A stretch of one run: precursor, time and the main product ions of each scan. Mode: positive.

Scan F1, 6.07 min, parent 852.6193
mass/charge	Intensity
184.075	10
355.072	6
447.120	6
653.541	39
667.546	6
667.569	9
697.515	100
792.542	6
794.543	15
794.575	31
807.565	21

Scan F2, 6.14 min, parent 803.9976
mass/charge	Intensity
166.058	5
184.070	43
185.078	6
782.536	12
782.573	61
783.571	100
784.565	32
784.594	12

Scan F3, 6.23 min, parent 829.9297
mass/charge	Intensity
184.076	21
185.079	9
646.481	96
646.522	9
674.505	13
770.476	100
783.561	14
804.571	24
808.571	43
808.594	33
809.630	14

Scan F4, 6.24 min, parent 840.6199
mass/charge	Intensity
184.073	11
655.555	5
699.533	95
782.569	100

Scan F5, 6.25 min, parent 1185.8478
mass/charge	Intensity
184.075	20
623.488	13
721.490	5
758.575	5
771.487	5
781.527	12
782.569	100
783.559	21
783.586	18
783.617	5
784.554	10
785.590	5
804.571	13
805.570	29
806.556	76
806.620	5
807.575	56
807.604	8
831.570	5
832.585	11
1185.854	60

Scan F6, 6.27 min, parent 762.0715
mass/charge	Intensity
125.000	5
184.073	100
185.076	39
186.077	27
187.080	6
758.567	6

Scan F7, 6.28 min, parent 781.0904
mass/charge	Intensity
86.098	7
146.978	13
184.073	100
185.076	14
367.191	12
478.314	12
503.181	6
575.491	11
575.520	15
576.509	11
597.482	87
598.475	30
598.498	9
598.524	5
623.497	8
623.519	15
624.493	10
624.518	6
625.512	18
631.370	9
639.550	10
721.438	6
721.478	87
722.482	70
758.561	27
758.617	5
759.429	10
759.467	5
759.561	30
760.406	4
760.541	6
760.567	42
760.599	14
761.553	5
761.583	20

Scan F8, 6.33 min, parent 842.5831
mass/charge	Intensity
699.531	7
700.537	14
701.541	100

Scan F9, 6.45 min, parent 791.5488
mass/charge	Intensity
184.073	56
185.076	22
550.327	4
551.331	8
606.552	7
649.517	12
650.519	100
789.048	9

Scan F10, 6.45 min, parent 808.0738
mass/charge	Intensity
184.074	100

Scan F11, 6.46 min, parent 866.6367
mass/charge	Intensity
725.548	100
808.583	33

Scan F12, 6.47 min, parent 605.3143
mass/charge	Intensity
117.009	4
347.182	2
575.303	31
605.312	100

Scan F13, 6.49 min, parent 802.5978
mass/charge	Intensity
121.101	5
133.100	4
135.119	5
184.073	46
197.080	81
211.097	5
219.175	27
220.172	8
237.111	7
251.131	5
441.294	5
455.306	5
463.334	6
478.325	8
509.370	5
575.481	4
601.498	6
603.518	4
617.546	13
661.484	5
661.512	23
661.556	8
743.487	5
744.550	5
749.458	5
759.489	5
767.549	29
770.509	9
784.595	5
785.575	100
790.556	8
797.590	8

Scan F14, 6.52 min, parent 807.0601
mass/charge	Intensity
184.073	100
185.076	4

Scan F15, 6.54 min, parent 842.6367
mass/charge	Intensity
184.073	10
701.548	23
784.584	100

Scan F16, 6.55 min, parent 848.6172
mass/charge	Intensity
184.073	13
788.477	5
790.569	61
848.609	100

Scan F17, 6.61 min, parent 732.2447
mass/charge	Intensity
184.073	100
185.076	15
714.598	4

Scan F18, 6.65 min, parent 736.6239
mass/charge	Intensity
125.000	6
184.073	100
185.076	57
186.077	32
734.223	10

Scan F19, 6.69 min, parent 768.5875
mass/charge	Intensity
184.073	17
627.533	39
768.583	100

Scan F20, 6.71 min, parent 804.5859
mass/charge	Intensity
184.073	14
663.531	18
804.584	100

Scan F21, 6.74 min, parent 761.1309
mass/charge	Intensity
125.000	7
184.072	100
185.075	7

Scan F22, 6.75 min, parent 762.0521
mass/charge	Intensity
125.000	6
184.073	100
185.076	25

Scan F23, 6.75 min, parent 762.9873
mass/charge	Intensity
125.000	4
184.073	100
185.076	35
186.077	14
760.158	4

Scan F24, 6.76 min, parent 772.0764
mass/charge	Intensity
184.073	56
599.492	12
600.500	5
723.494	15
724.503	8
729.482	15
760.584	100
761.583	79
772.075	32

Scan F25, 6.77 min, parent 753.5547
mass/charge	Intensity
363.279	2
364.260	3
365.263	4
366.265	4
367.269	1
387.288	4
388.291	10
389.294	14
390.296	7
610.526	1
611.532	3
612.536	27
735.536	1
753.551	100

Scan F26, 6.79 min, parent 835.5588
mass/charge	Intensity
86.098	4
125.000	10
184.073	100
184.962	5
185.075	35
525.372	4
832.936	24

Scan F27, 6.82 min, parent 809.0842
mass/charge	Intensity
184.073	100
185.076	10
626.522	4
760.583	15
761.591	12
782.572	17
783.565	13
809.074	12

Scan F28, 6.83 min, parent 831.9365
mass/charge	Intensity
184.074	100
185.075	10
690.559	18
748.579	10
748.626	6
773.508	10
773.578	8
773.613	8
786.592	11
788.455	14
806.578	11
809.597	4
810.597	22
810.641	11
811.604	52
812.604	20
828.549	5

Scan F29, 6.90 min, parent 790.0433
mass/charge	Intensity
125.000	6
184.072	100
185.076	32
186.078	26
187.083	5
605.545	15
649.524	22
651.534	11

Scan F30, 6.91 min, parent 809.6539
mass/charge	Intensity
184.074	100
185.075	7
750.514	6

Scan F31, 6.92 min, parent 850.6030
mass/charge	Intensity
184.074	2
651.536	30
653.527	2
665.550	2
791.484	1
792.556	27
793.537	2
850.607	100

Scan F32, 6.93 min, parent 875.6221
mass/charge	Intensity
651.532	100
774.546	10
875.628	31

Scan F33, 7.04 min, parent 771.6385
mass/charge	Intensity
184.073	7
628.538	11
629.541	13
630.549	100

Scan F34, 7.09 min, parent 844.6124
mass/charge	Intensity
184.074	10
659.598	10
703.567	81
786.603	100

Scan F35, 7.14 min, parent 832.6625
mass/charge	Intensity
184.072	40
649.515	12
691.561	9
773.508	12
774.599	100

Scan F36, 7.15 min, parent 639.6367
mass/charge	Intensity
88.113	36
264.263	5
282.276	2
510.197	8
534.522	18
552.540	6
566.246	6
622.303	3
622.324	8
639.638	100

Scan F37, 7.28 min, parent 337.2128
mass/charge	Intensity
59.063	100
337.211	53

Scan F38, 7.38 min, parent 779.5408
mass/charge	Intensity
387.289	86
388.294	100
392.292	47
393.296	39
510.296	6
511.299	10
637.557	4
638.559	60
761.568	8

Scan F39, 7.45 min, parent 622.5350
mass/charge	Intensity
299.257	12
325.277	21
327.288	5
337.274	22
339.280	4
363.286	15
587.505	100
605.509	21
622.541	72

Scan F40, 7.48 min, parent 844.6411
mass/charge	Intensity
184.072	13
197.080	18
548.534	5
659.600	47
661.534	7
682.638	5
703.565	5
741.488	6
784.528	8
784.593	18
785.461	7
785.547	27
786.597	100
788.568	4
801.534	9
809.592	5
809.625	6
827.613	18

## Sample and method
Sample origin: Mus musculus
Material: tibialis anterior skeletal muscle
Method: positive mode
Genotype: wild type
Study: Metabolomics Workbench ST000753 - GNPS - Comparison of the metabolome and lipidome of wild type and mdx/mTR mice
